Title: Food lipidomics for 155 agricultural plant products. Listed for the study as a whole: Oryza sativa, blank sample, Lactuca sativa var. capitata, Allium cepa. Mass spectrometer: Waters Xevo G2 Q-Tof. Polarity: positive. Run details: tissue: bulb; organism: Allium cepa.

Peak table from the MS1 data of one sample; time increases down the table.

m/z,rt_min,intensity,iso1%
784.582,6.16,8.9e2,-
401.291,6.16,8.8e2,-
853.631,6.16,6.5e2,-
690.514,6.16,6.0e2,-
402.291,6.16,4.2e2,-
1197.896,6.18,5.1e2,-
980.750,6.18,4.4e2,-
1032.786,6.18,4.4e2,-
710.674,6.18,3.7e2,-
139.050,6.18,2.8e2,-
167.035,6.19,5.1e2,-
974.794,6.19,3.5e2,-
956.772,6.20,8.5e2,-
689.491,6.20,6.3e2,-
856.673,6.20,5.6e2,-
930.758,6.20,3.3e2,-
875.631,6.21,9.4e2,-
1013.833,6.21,5.7e2,-
857.533,6.21,3.7e2,-
893.544,6.21,3.4e2,-
761.596,6.21,3.1e2,-
575.492,6.23,4.5e2,-
1020.748,6.23,4.2e2,45
711.473,6.23,2.8e2,-
768.654,6.24,5.2e2,-
843.641,6.24,4.7e2,-
573.465,6.24,4.1e2,-
209.077,6.24,3.0e2,-
694.681,6.24,2.8e2,-
785.618,6.24,2.7e2,-
1040.845,6.25,9.0e2,70
129.104,6.25,4.7e2,-
1088.681,6.25,4.3e2,-
279.159,6.25,4.1e2,-
859.536,6.25,3.8e2,-
842.661,6.26,9.5e2,-
690.499,6.26,7.1e2,53
875.665,6.26,4.2e2,-
1013.783,6.26,2.8e2,-
874.642,6.28,8.4e2,-
712.483,6.28,6.4e2,-
782.563,6.28,5.6e2,-
872.714,6.28,3.4e2,-
427.303,6.30,5.0e2,-
744.661,6.30,4.0e2,-
308.293,6.30,3.1e2,-
702.635,6.31,9.2e2,-
575.504,6.31,8.9e2,-
1011.818,6.31,7.0e2,35
1068.857,6.31,6.3e2,-
671.460,6.31,4.7e2,-
1116.697,6.31,4.2e2,-
1039.849,6.31,2.9e2,-
1114.691,6.32,7.2e2,-
1040.816,6.32,6.8e2,-
165.090,6.32,6.4e2,-
832.683,6.32,6.3e2,-
1005.763,6.32,6.1e2,-
1028.835,6.32,5.5e2,-
759.574,6.32,4.1e2,-
1081.849,6.32,3.9e2,80
1046.772,6.32,3.8e2,-
769.670,6.33,5.4e2,-
846.605,6.33,3.4e2,-
129.101,6.33,2.8e2,-
873.632,6.34,5.1e2,-
893.546,6.34,3.4e2,-
1066.850,6.35,8.1e2,87
711.624,6.35,7.4e2,28
770.694,6.35,3.6e2,-
875.642,6.35,3.3e2,-
1006.760,6.35,3.3e2,-
1173.866,6.35,3.4e2,-
846.712,6.35,3.4e2,-
576.503,6.35,3.3e2,-
607.566,6.35,3.2e2,-
695.466,6.35,2.9e2,-
683.672,6.36,7.1e2,-
710.614,6.36,6.9e2,-
743.654,6.36,4.1e2,-
574.492,6.36,4.0e2,-
207.163,6.36,3.6e2,-
648.608,6.36,6.5e2,-
697.468,6.36,4.5e2,-
740.576,6.36,4.4e2,-
712.667,6.36,3.9e2,-
852.629,6.36,3.1e2,-
1053.819,6.37,5.9e2,-
872.654,6.37,5.5e2,-
710.488,6.37,3.8e2,-
785.596,6.37,3.7e2,-
573.489,6.37,3.2e2,-
588.505,6.38,4.3e2,-
858.675,6.38,4.1e2,-
1051.811,6.38,4.0e2,-
758.565,6.38,6.3e2,-
1052.843,6.38,5.6e2,88
603.527,6.38,3.5e2,-
553.443,6.38,3.1e2,-
995.747,6.38,3.0e2,-
786.607,6.39,5.0e2,-
1036.818,6.39,3.8e2,-
167.029,6.39,3.6e2,-
739.473,6.39,6.5e2,-
1173.884,6.39,3.0e2,-
1056.784,6.39,3.0e2,-
1051.837,6.40,9.1e2,-
873.588,6.40,7.1e2,-
1036.797,6.40,4.1e2,-
1011.823,6.40,3.1e2,-
190.958,6.40,8.7e2,-
834.240,6.40,5.5e2,65
858.704,6.40,3.9e2,-
785.587,6.40,3.7e2,-
1056.807,6.40,3.7e2,-
573.490,6.40,3.6e2,-
892.531,6.40,3.2e2,-
1051.847,6.41,6.9e2,-
711.469,6.41,3.0e2,-
1032.779,6.41,2.8e2,-
573.479,6.41,2.8e2,-
874.623,6.41,7.4e2,-
1198.848,6.41,4.1e2,-
1036.844,6.41,2.8e2,-
832.674,6.41,4.1e2,-
912.768,6.41,3.6e2,-
279.156,6.41,3.1e2,-
893.539,6.41,3.0e2,-
752.728,6.41,2.9e2,-
783.579,6.43,3.8e2,-
694.440,6.43,3.8e2,-
647.454,6.43,3.3e2,-
1056.781,6.43,3.3e2,-
634.577,6.43,5.9e2,-
716.514,6.43,3.5e2,-
983.784,6.43,3.0e2,-
427.376,6.43,2.8e2,-
1037.820,6.43,3.8e2,-
761.554,6.43,3.2e2,-
830.644,6.44,7.1e2,-
1009.814,6.44,5.2e2,-
786.610,6.44,3.3e2,-
1204.831,6.44,3.3e2,-
690.489,6.44,5.2e2,-
693.440,6.44,5.2e2,-
647.466,6.44,3.1e2,-
171.151,6.45,4.2e2,-
1203.833,6.46,5.2e2,-
125.109,6.46,4.0e2,-
691.512,6.46,3.9e2,-
1204.862,6.46,3.5e2,-
906.789,6.46,2.8e2,-
1198.889,6.46,8.0e2,-
573.481,6.46,3.2e2,-
649.323,6.46,3.1e2,-
760.581,6.46,6.6e2,-
118.086,6.47,5.1e2,-
758.562,6.47,4.9e2,74
1025.835,6.47,4.5e2,-
871.676,6.47,4.5e2,-
279.166,6.47,3.8e2,-
996.809,6.47,2.8e2,-
782.562,6.48,5.5e2,-
712.477,6.48,7.8e2,-
649.311,6.48,4.6e2,-
171.146,6.48,4.2e2,-
772.260,6.48,4.2e2,-
758.574,6.49,6.1e2,-
397.381,6.49,5.3e2,-
693.454,6.49,5.2e2,-
1034.811,6.49,5.0e2,-
786.583,6.49,4.4e2,-
207.158,6.49,3.3e2,-
712.489,6.49,6.4e2,-
392.285,6.49,6.1e2,-
785.579,6.49,5.3e2,-
1460.962,6.49,3.2e2,50
871.700,6.49,4.6e2,-
1008.810,6.49,4.3e2,-
241.202,6.50,7.9e2,-
587.513,6.50,2.9e2,-
857.687,6.50,5.0e2,-
1193.737,6.50,2.9e2,-
912.745,6.50,2.8e2,-
1204.843,6.51,4.6e2,-
170.134,6.51,4.2e2,-
651.324,6.51,5.3e2,-
338.340,6.51,5.0e2,-
634.566,6.51,3.1e2,-
761.583,6.51,2.9e2,-
651.313,6.52,6.7e2,-
129.103,6.52,5.6e2,-
982.765,6.52,3.2e2,-
690.490,6.52,9.2e2,-
773.260,6.52,8.8e2,-
857.678,6.52,4.7e2,-
814.667,6.53,5.4e2,-
710.458,6.53,5.5e2,-
695.445,6.53,4.4e2,-
1229.855,6.53,4.2e2,-
857.663,6.53,3.5e2,-
691.505,6.53,2.8e2,-
773.286,6.53,2.8e2,-
129.100,6.53,3.5e2,-
1224.931,6.53,3.5e2,-
710.483,6.54,6.0e2,-
872.561,6.54,6.6e2,-
874.655,6.54,4.7e2,-
149.922,6.54,3.4e2,-
427.373,6.54,3.3e2,-
873.713,6.55,3.4e2,-
872.643,6.55,2.8e2,-
782.568,6.55,4.3e2,38
139.118,6.55,4.2e2,-
536.422,6.55,3.3e2,-
846.615,6.55,3.2e2,-
279.153,6.56,5.8e2,-
871.698,6.56,4.2e2,-
171.151,6.57,7.0e2,-
786.597,6.57,4.2e2,50
118.086,6.57,4.2e2,-
874.641,6.57,3.7e2,66
758.578,6.57,3.6e2,-
111.095,6.57,3.2e2,-
188.957,6.58,8.4e2,-
690.510,6.58,7.2e2,-
754.729,6.58,5.3e2,-
873.585,6.58,4.0e2,-
711.487,6.58,3.4e2,-
190.957,6.59,7.4e2,-
858.676,6.59,5.4e2,-
884.733,6.59,3.8e2,-
715.500,6.59,3.1e2,-
893.520,6.59,3.0e2,-
632.548,6.59,3.6e2,-
279.157,6.60,4.3e2,-
870.692,6.60,4.1e2,-
716.537,6.60,3.8e2,-
241.202,6.60,3.2e2,-
844.672,6.60,7.0e2,-
698.678,6.60,4.4e2,-
872.707,6.60,6.5e2,-
871.532,6.60,5.5e2,-
713.490,6.60,3.8e2,-
338.334,6.60,3.8e2,-
575.497,6.60,3.1e2,-
167.033,6.61,5.5e2,-
786.580,6.61,4.9e2,-
782.554,6.61,4.7e2,-
671.439,6.61,4.5e2,-
784.566,6.61,3.8e2,-
207.159,6.61,3.5e2,-
671.461,6.62,4.3e2,-
873.720,6.62,3.0e2,-
845.699,6.62,2.9e2,-
689.482,6.62,6.0e2,-
711.471,6.62,4.3e2,-
785.575,6.63,7.3e2,-
1010.813,6.63,5.7e2,-
573.484,6.63,4.8e2,-
761.571,6.63,3.7e2,-
860.732,6.63,3.2e2,-
871.686,6.63,3.9e2,-
689.464,6.63,3.3e2,-
759.583,6.64,5.4e2,-
129.103,6.64,4.9e2,-
1011.803,6.64,4.0e2,-
784.591,6.64,6.2e2,-
888.769,6.64,3.2e2,-
149.024,6.65,9.2e2,-
910.765,6.65,6.4e2,-
760.562,6.65,3.9e2,-
713.475,6.65,3.7e2,-
873.581,6.65,3.6e2,-
118.088,6.65,3.9e2,-
712.490,6.66,8.0e2,-
689.510,6.66,5.2e2,-
397.386,6.66,2.9e2,-
1037.839,6.66,8.0e2,-
1010.827,6.66,5.8e2,-
873.667,6.66,4.0e2,-
1053.861,6.67,7.6e2,-
207.154,6.67,5.8e2,-
633.613,6.67,3.0e2,-
930.761,6.67,2.9e2,-
188.957,6.67,9.6e2,-
887.752,6.67,6.6e2,-
911.741,6.67,3.7e2,-
573.483,6.67,3.2e2,-
787.608,6.67,4.2e2,-
209.079,6.67,3.4e2,-
190.942,6.69,4.0e2,-
710.473,6.69,6.7e2,-
760.578,6.69,6.5e2,-
1054.854,6.69,6.1e2,-
872.611,6.69,5.2e2,-
785.595,6.69,3.1e2,-
914.764,6.70,5.2e2,-
695.454,6.70,4.0e2,-
873.565,6.70,2.8e2,-
279.159,6.70,4.7e2,-
397.375,6.70,3.4e2,-
711.476,6.70,4.9e2,-
870.700,6.71,4.9e2,-
844.602,6.71,4.4e2,-
171.146,6.71,2.8e2,-
887.734,6.71,5.0e2,-
622.614,6.71,3.3e2,-
129.103,6.72,3.8e2,-
691.490,6.72,3.5e2,-
1037.834,6.73,7.9e2,-
574.490,6.73,3.2e2,-
758.572,6.73,6.3e2,-
871.699,6.73,4.4e2,-
171.141,6.73,3.1e2,-
169.131,6.73,2.9e2,-
872.565,6.73,5.6e2,-
690.490,6.73,4.9e2,-
710.484,6.73,4.9e2,-
710.452,6.74,4.3e2,37
712.493,6.74,6.6e2,-
279.164,6.74,4.3e2,-
784.594,6.74,3.7e2,-
207.162,6.74,3.6e2,-
241.204,6.74,3.3e2,-
118.084,6.74,3.2e2,-
1036.811,6.75,5.8e2,65
1200.920,6.75,4.6e2,-
693.441,6.75,4.4e2,68
873.589,6.75,4.1e2,-
872.635,6.75,3.4e2,-
784.576,6.76,6.1e2,-
1063.857,6.76,4.3e2,42
782.579,6.76,4.9e2,59
1085.832,6.76,3.7e2,-
870.682,6.76,3.4e2,-
872.704,6.77,6.4e2,88
392.288,6.77,5.5e2,-
1079.861,6.77,5.1e2,-
1058.810,6.77,3.6e2,-
1201.902,6.77,3.2e2,-
130.049,6.77,3.1e2,-
195.129,6.77,2.8e2,-
708.648,6.77,6.7e2,-
785.599,6.77,4.6e2,-
118.086,6.77,3.6e2,-
671.468,6.77,3.4e2,-
149.023,6.78,9.2e2,-
858.720,6.78,2.8e2,-
1036.825,6.79,6.1e2,-
1054.871,6.79,4.6e2,-
717.665,6.79,4.0e2,-
1063.821,6.79,3.6e2,-
730.665,6.79,2.8e2,-
712.508,6.79,3.3e2,-
1062.840,6.80,8.4e2,-
710.473,6.80,7.4e2,-
129.100,6.80,3.4e2,-
893.545,6.80,2.9e2,-
711.485,6.80,2.8e2,-
872.668,6.80,2.8e2,-
873.587,6.80,6.1e2,-
695.454,6.80,4.9e2,-
149.930,6.81,8.7e2,-
700.653,6.81,3.4e2,-
1063.866,6.81,5.6e2,-
129.104,6.81,4.9e2,-
573.490,6.81,3.9e2,-
759.574,6.82,3.4e2,-
1064.852,6.82,2.8e2,-
871.569,6.82,9.6e2,-
338.338,6.82,5.4e2,-
859.696,6.82,5.2e2,-
873.582,6.83,3.2e2,-
1062.858,6.83,5.1e2,-
785.588,6.83,3.6e2,-
692.528,6.83,3.6e2,-
760.582,6.84,3.9e2,-
693.455,6.84,6.1e2,-
712.486,6.84,5.8e2,-
909.254,6.85,5.1e2,-
872.561,6.85,3.9e2,-
786.602,6.85,3.5e2,-
716.519,6.85,3.2e2,-
696.653,6.85,7.9e2,-
427.384,6.85,3.8e2,-
241.202,6.85,3.6e2,-
785.572,6.85,3.2e2,-
139.050,6.85,2.8e2,-
872.720,6.85,6.3e2,-
689.489,6.86,6.3e2,-
907.261,6.86,4.8e2,81
671.466,6.86,3.0e2,-
784.583,6.86,6.6e2,-
171.153,6.86,3.3e2,-
207.160,6.87,5.7e2,-
167.035,6.87,4.7e2,-
846.619,6.87,4.0e2,-
130.048,6.87,2.9e2,-
673.485,6.87,2.8e2,-
